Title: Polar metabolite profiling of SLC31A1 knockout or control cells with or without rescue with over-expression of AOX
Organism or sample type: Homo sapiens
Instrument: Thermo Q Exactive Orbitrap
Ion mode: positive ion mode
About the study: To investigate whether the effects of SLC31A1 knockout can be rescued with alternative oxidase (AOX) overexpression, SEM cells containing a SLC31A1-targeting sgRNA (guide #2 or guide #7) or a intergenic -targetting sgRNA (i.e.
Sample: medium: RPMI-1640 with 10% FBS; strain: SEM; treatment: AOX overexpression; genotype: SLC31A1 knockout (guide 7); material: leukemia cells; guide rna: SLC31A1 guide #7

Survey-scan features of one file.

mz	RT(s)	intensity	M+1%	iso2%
362.107	592	6.1e4	-	-
222.097	592	6.1e4	-	-
264.090	592	6.0e4	-	-
126.055	592	5.6e4	-	-
427.086	592	5.4e4	-	-
188.055	592	5.3e4	-	-
540.156	592	5.3e4	-	-
113.023	592	4.8e4	-	-
506.013	594	1.4e5	-	-
233.027	594	1.3e5	-	-
315.058	594	1.1e5	-	-
74.023	594	8.8e4	-	-
382.133	594	4.7e4	-	-
112.039	595	1.9e5	-	-
97.028	595	1.2e5	-	-
72.044	595	1.0e5	-	-
197.045	595	9.7e4	-	-
160.060	595	8.9e4	-	-
166.128	595	7.9e4	-	-
305.097	595	5.6e4	-	-
166.082	595	4.8e4	-	-
227.183	595	4.2e4	-	-
138.055	597	3.2e5	-	-
625.111	597	2.3e5	-	-
630.066	597	2.1e5	-	-
306.082	597	1.6e5	-	-
405.008	597	7.8e4	-	-
422.035	597	7.2e4	-	-
416.139	597	6.1e4	-	-
284.097	597	5.9e4	-	-
384.093	597	5.4e4	-	-
159.029	597	5.3e4	-	-
161.165	597	4.8e4	-	-
526.140	597	4.8e4	-	-
260.076	598	3.2e5	-	-
113.107	598	2.8e5	-	-
392.117	598	2.0e5	-	-
615.149	598	1.4e5	-	-
351.091	598	1.2e5	-	-
396.112	598	1.1e5	-	-
260.053	598	8.3e4	-	-
278.123	598	7.4e4	-	-
234.108	598	6.2e4	-	-
84.064	598	5.1e4	-	-
229.199	598	4.9e4	-	-
105.110	598	4.9e4	-	-
241.155	598	3.8e4	-	-
490.140	600	1.1e5	-	-
481.099	600	9.1e4	-	-
255.064	600	8.0e4	-	-
255.048	600	7.2e4	-	-
323.107	600	6.5e4	-	-
276.118	600	6.4e4	-	-
388.144	600	6.3e4	-	-
366.101	600	5.9e4	-	-
324.058	600	5.3e4	-	-
302.107	600	5.0e4	-	-
142.050	600	4.9e4	-	-
208.060	600	4.3e4	-	-
209.044	600	4.1e4	-	-
228.232	600	4.1e4	-	-
201.039	600	3.9e4	-	-
129.018	601	2.9e5	-	-
141.018	601	2.4e5	-	-
757.080	601	1.6e5	-	-
422.128	601	7.7e4	-	-
173.056	601	5.3e4	-	-
195.077	601	3.8e4	-	-
325.075	603	3.2e5	-	-
381.042	603	1.3e5	-	-
444.078	603	8.5e4	-	-
378.101	603	8.4e4	-	-
349.075	603	7.8e4	-	-
658.025	603	7.7e4	-	-
166.097	603	7.1e4	-	-
426.068	603	6.5e4	-	-
329.086	603	4.9e4	-	-
263.076	604	1.9e5	-	-
226.056	604	1.9e5	-	-
88.112	604	1.5e5	-	-
414.076	604	1.0e5	-	-
244.045	604	8.6e4	-	-
208.045	604	8.5e4	-	-
290.087	604	5.5e4	-	-
235.092	604	5.2e4	-	-
170.045	604	4.5e4	-	-
193.144	604	4.3e4	-	-
291.082	606	3.1e5	-	-
444.134	606	2.3e5	17	-
164.055	606	1.1e5	-	-
461.015	606	7.2e4	-	-
595.112	606	6.9e4	-	-
146.980	606	6.5e4	-	-
447.110	606	4.0e4	-	-
207.124	606	3.8e4	-	-
363.052	607	2.8e5	17	-
447.074	607	1.2e5	-	-
439.019	607	1.2e5	-	-
371.059	607	7.3e4	-	-
273.072	607	5.6e4	-	-
